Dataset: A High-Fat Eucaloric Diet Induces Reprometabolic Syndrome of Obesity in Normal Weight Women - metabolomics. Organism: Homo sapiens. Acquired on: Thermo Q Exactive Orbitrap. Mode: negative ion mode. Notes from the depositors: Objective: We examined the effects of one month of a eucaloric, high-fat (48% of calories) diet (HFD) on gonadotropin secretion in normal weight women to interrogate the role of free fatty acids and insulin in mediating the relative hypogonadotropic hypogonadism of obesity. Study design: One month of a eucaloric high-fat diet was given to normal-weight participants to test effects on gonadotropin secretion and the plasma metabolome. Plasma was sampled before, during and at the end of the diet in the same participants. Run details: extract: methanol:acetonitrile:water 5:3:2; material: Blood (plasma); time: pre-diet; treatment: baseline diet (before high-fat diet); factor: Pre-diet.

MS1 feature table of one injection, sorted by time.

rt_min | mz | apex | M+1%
0.59 | 118.898 | 2.4e5 | -
0.59 | 169.863 | 2.3e5 | -
0.59 | 226.976 | 2.1e5 | -
0.59 | 124.014 | 1.6e5 | -
0.59 | 138.889 | 1.5e5 | -
0.59 | 209.045 | 1.5e5 | -
0.59 | 112.998 | 1.4e5 | -
0.59 | 110.035 | 1.4e5 | -
0.59 | 187.009 | 1.3e5 | -
0.59 | 134.035 | 1.2e5 | -
0.59 | 172.993 | 1.2e5 | -
0.59 | 82.040 | 1.2e5 | -
0.59 | 172.946 | 1.1e5 | -
0.59 | 90.018 | 1.0e5 | -
0.59 | 123.019 | 1.0e5 | -
0.59 | 155.045 | 9.9e4 | -
0.59 | 148.051 | 9.7e4 | -
0.59 | 264.998 | 9.4e4 | -
0.59 | 202.987 | 8.9e4 | -
0.59 | 188.971 | 8.7e4 | -
0.59 | 158.978 | 8.0e4 | -
0.59 | 139.050 | 7.1e4 | -
0.59 | 215.936 | 7.0e4 | -
0.59 | 138.030 | 6.9e4 | -
0.59 | 165.004 | 6.7e4 | -
0.59 | 152.883 | 6.7e4 | -
0.59 | 118.040 | 5.9e4 | -
0.59 | 128.045 | 5.8e4 | -
0.59 | 189.988 | 5.8e4 | -
0.59 | 99.007 | 5.6e4 | -
0.59 | 84.019 | 5.5e4 | -
0.59 | 120.055 | 5.2e4 | -
0.59 | 134.046 | 5.1e4 | -
0.59 | 126.903 | 5.0e4 | -
0.59 | 140.009 | 5.0e4 | -
0.59 | 169.951 | 5.0e4 | -
0.59 | 104.952 | 4.8e4 | -
0.59 | 112.014 | 4.7e4 | -
0.59 | 169.061 | 4.7e4 | -
0.59 | 142.025 | 4.6e4 | -
0.59 | 220.960 | 4.6e4 | -
0.59 | 90.008 | 4.5e4 | -
0.59 | 120.019 | 4.3e4 | -
0.59 | 126.018 | 4.3e4 | -
0.59 | 122.023 | 4.2e4 | -
0.59 | 122.974 | 4.2e4 | -
0.59 | 116.024 | 3.5e4 | -
0.59 | 135.970 | 3.3e5 | -
0.59 | 136.050 | 2.8e5 | -
0.59 | 121.028 | 2.6e5 | -
0.59 | 127.000 | 2.3e5 | -
0.59 | 146.982 | 2.2e5 | -
0.59 | 98.965 | 2.1e5 | -
0.59 | 195.050 | 1.9e5 | -
0.59 | 156.894 | 1.7e5 | -
0.59 | 102.018 | 1.7e5 | -
0.59 | 152.886 | 1.5e5 | -
0.59 | 270.062 | 1.4e5 | -
0.59 | 260.024 | 1.4e5 | -
0.59 | 73.028 | 1.4e5 | -
0.59 | 165.040 | 1.2e5 | -
0.59 | 157.011 | 1.2e5 | -
0.59 | 143.045 | 9.7e4 | -
0.59 | 121.039 | 9.4e4 | -
0.59 | 110.023 | 8.5e4 | -
0.59 | 201.025 | 7.7e4 | -
0.59 | 73.969 | 7.6e4 | -
0.59 | 163.060 | 7.1e4 | -
0.59 | 143.070 | 7.1e4 | -
0.59 | 141.055 | 6.9e4 | -
0.59 | 112.039 | 6.8e4 | -
0.59 | 142.050 | 6.2e4 | -
0.59 | 127.039 | 6.1e4 | -
0.59 | 234.976 | 5.5e4 | -
0.59 | 189.087 | 4.8e4 | -
0.59 | 170.056 | 4.2e4 | -
0.59 | 145.050 | 4.1e4 | -
0.59 | 100.925 | 3.6e4 | -
0.59 | 159.065 | 3.4e4 | -
0.59 | 321.004 | 3.3e4 | -
0.59 | 79.029 | 3.0e4 | -
0.59 | 114.030 | 2.8e4 | -
0.60 | 162.892 | 2.8e5 | -
0.60 | 181.050 | 2.6e5 | -
0.60 | 177.033 | 2.3e5 | -
0.60 | 255.087 | 2.2e5 | -
0.60 | 321.966 | 2.1e5 | -
0.60 | 160.892 | 1.9e5 | -
0.60 | 159.893 | 1.7e5 | -
0.60 | 131.070 | 1.6e5 | -
0.60 | 346.011 | 1.4e5 | -
0.60 | 124.039 | 1.3e5 | -
0.60 | 161.893 | 1.1e5 | -
0.60 | 84.989 | 1.0e5 | -
0.60 | 158.892 | 9.9e4 | -
0.60 | 383.967 | 6.7e4 | -
0.60 | 144.011 | 6.7e4 | -
0.60 | 323.963 | 6.4e4 | -
0.60 | 216.853 | 6.2e4 | -
0.60 | 162.967 | 5.9e4 | -
